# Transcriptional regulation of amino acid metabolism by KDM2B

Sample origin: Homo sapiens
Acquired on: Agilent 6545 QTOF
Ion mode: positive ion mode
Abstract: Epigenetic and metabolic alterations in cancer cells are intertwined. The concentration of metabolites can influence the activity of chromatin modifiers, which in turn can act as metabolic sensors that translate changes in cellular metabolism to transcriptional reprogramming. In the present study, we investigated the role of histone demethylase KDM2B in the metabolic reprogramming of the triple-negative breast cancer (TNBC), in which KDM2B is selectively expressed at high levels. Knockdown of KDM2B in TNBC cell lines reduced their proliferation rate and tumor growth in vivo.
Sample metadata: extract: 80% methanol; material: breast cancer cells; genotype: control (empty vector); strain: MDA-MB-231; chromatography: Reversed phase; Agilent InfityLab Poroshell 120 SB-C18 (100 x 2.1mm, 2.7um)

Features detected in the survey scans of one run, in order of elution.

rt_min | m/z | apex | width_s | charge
1.22 | 399.1436 | 7.0e5 | 3 | -
1.22 | 155.0421 | 6.4e5 | 3 | -
1.22 | 492.8447 | 6.2e5 | 3 | -
1.22 | 844.4405 | 5.4e5 | 3 | -
1.22 | 345.8968 | 5.2e5 | 3 | -
1.22 | 621.7130 | 4.5e5 | 3 | -
1.22 | 561.7578 | 4.5e5 | 3 | -
1.22 | 497.8437 | 4.4e5 | 2 | -
1.22 | 246.1804 | 4.0e5 | 3 | -
1.22 | 426.9151 | 3.8e5 | 3 | -
1.22 | 337.9045 | 3.8e5 | 3 | -
1.22 | 223.9843 | 3.7e5 | 4 | -
1.22 | 396.0081 | 3.7e5 | 3 | -
1.22 | 428.9129 | 3.4e5 | 3 | -
1.22 | 531.8188 | 2.9e5 | 3 | -
1.22 | 399.9054 | 2.7e5 | 4 | -
1.22 | 177.0242 | 2.4e5 | 3 | -
1.23 | 449.8806 | 1.4e6 | 3 | -
1.23 | 284.8882 | 1.4e6 | 7 | -
1.23 | 368.9563 | 9.2e5 | 4 | -
1.23 | 108.0115 | 8.4e5 | 5 | -
1.23 | 509.8362 | 8.1e5 | 3 | -
1.23 | 349.9375 | 8.0e5 | 5 | -
1.23 | 106.0500 | 7.8e5 | 3 | -
1.23 | 451.8778 | 7.3e5 | 4 | -
1.23 | 393.9198 | 6.6e5 | 5 | -
1.23 | 438.9278 | 6.5e5 | 7 | -
1.23 | 94.0654 | 6.5e5 | 4 | -
1.23 | 344.8436 | 6.2e5 | 10 | -
1.23 | 341.9463 | 6.2e5 | 2 | -
1.23 | 347.9945 | 5.6e5 | 3 | -
1.23 | 383.9721 | 5.1e5 | 3 | -
1.23 | 349.1207 | 4.8e5 | 3 | -
1.23 | 591.8222 | 4.4e5 | 2 | -
1.23 | 407.8971 | 4.3e5 | 5 | -
1.23 | 441.9303 | 4.3e5 | 3 | -
1.23 | 571.8367 | 3.8e5 | 3 | -
1.23 | 360.0738 | 3.7e5 | 4 | -
1.23 | 370.9538 | 2.6e5 | 6 | -
1.23 | 460.9089 | 2.3e5 | 4 | -
1.24 | 326.0125 | 1.6e6 | 4 | -
1.24 | 207.9975 | 1.6e6 | 5 | -
1.24 | 304.0309 | 1.5e6 | 4 | -
1.24 | 289.0166 | 1.5e6 | 4 | -
1.24 | 339.0763 | 1.0e6 | 3 | -
1.24 | 86.0604 | 9.7e5 | 5 | -
1.24 | 361.0580 | 9.5e5 | 4 | -
1.24 | 511.8817 | 9.3e5 | 5 | -
1.24 | 283.9874 | 8.9e5 | 5 | -
1.24 | 503.0001 | 7.7e5 | 3 | -
1.24 | 524.9818 | 6.0e5 | 3 | -
1.24 | 430.9572 | 5.3e5 | 3 | -
1.24 | 569.8406 | 4.2e5 | 3 | -
1.24 | 500.9279 | 4.0e5 | 4 | -
1.24 | 400.0495 | 3.9e5 | 5 | -
1.24 | 386.9927 | 3.7e5 | 3 | -
1.24 | 475.9043 | 3.7e5 | 3 | -
1.24 | 216.0623 | 3.7e5 | 4 | -
1.24 | 452.0267 | 3.2e5 | 3 | -
1.24 | 375.0893 | 3.0e5 | 3 | -
1.24 | 513.8784 | 3.0e5 | 4 | -
1.24 | 653.8203 | 2.6e5 | 5 | -
1.24 | 488.9149 | 2.3e5 | 3 | -
1.24 | 322.1098 | 2.0e5 | 5 | -
1.24 | 503.9299 | 1.9e5 | 3 | -
1.24 | 475.0056 | 1.8e5 | 3 | -
1.24 | 517.0303 | 1.8e5 | 3 | -
1.25 | 551.9007 | 1.4e6 | 3 | -
1.25 | 573.8815 | 1.3e6 | 3 | -
1.25 | 186.0158 | 1.3e6 | 6 | -
1.25 | 327.9557 | 1.2e6 | 4 | -
1.25 | 100.9885 | 1.1e6 | 3 | -
1.25 | 87.0444 | 1.1e6 | 4 | -
1.25 | 331.1102 | 1.0e6 | 5 | -
1.25 | 350.1051 | 1.0e6 | 4 | -
1.25 | 404.8462 | 1.0e6 | 6 | -
1.25 | 502.8235 | 1.0e6 | 5 | -
1.25 | 372.0863 | 9.8e5 | 3 | -
1.25 | 529.9170 | 8.1e5 | 3 | -
1.25 | 442.9697 | 7.9e5 | 4 | -
1.25 | 305.9747 | 7.9e5 | 4 | -
1.25 | 440.8241 | 7.3e5 | 5 | -
1.25 | 254.1487 | 7.2e5 | 3 | -
1.25 | 336.8380 | 6.8e5 | 7 | -
1.25 | 498.7817 | 6.6e5 | 7 | -
1.25 | 408.9743 | 6.6e5 | 3 | -
1.25 | 139.0860 | 6.6e5 | 5 | -
1.25 | 459.0356 | 6.5e5 | 3 | -
1.25 | 301.0289 | 5.8e5 | 4 | -
1.25 | 622.9573 | 5.3e5 | 3 | -
1.25 | 445.9713 | 5.2e5 | 4 | -
1.25 | 600.9739 | 5.0e5 | 3 | -
1.25 | 557.0119 | 4.8e5 | 3 | -
1.25 | 437.0536 | 4.7e5 | 3 | -
1.25 | 481.0167 | 4.7e5 | 3 | -
1.25 | 166.0528 | 4.7e5 | 5 | -
1.25 | 671.8574 | 4.6e5 | 4 | -
1.25 | 317.0946 | 4.6e5 | 3 | -
1.25 | 447.9157 | 4.6e5 | 3 | -
1.25 | 560.7819 | 4.5e5 | 5 | -
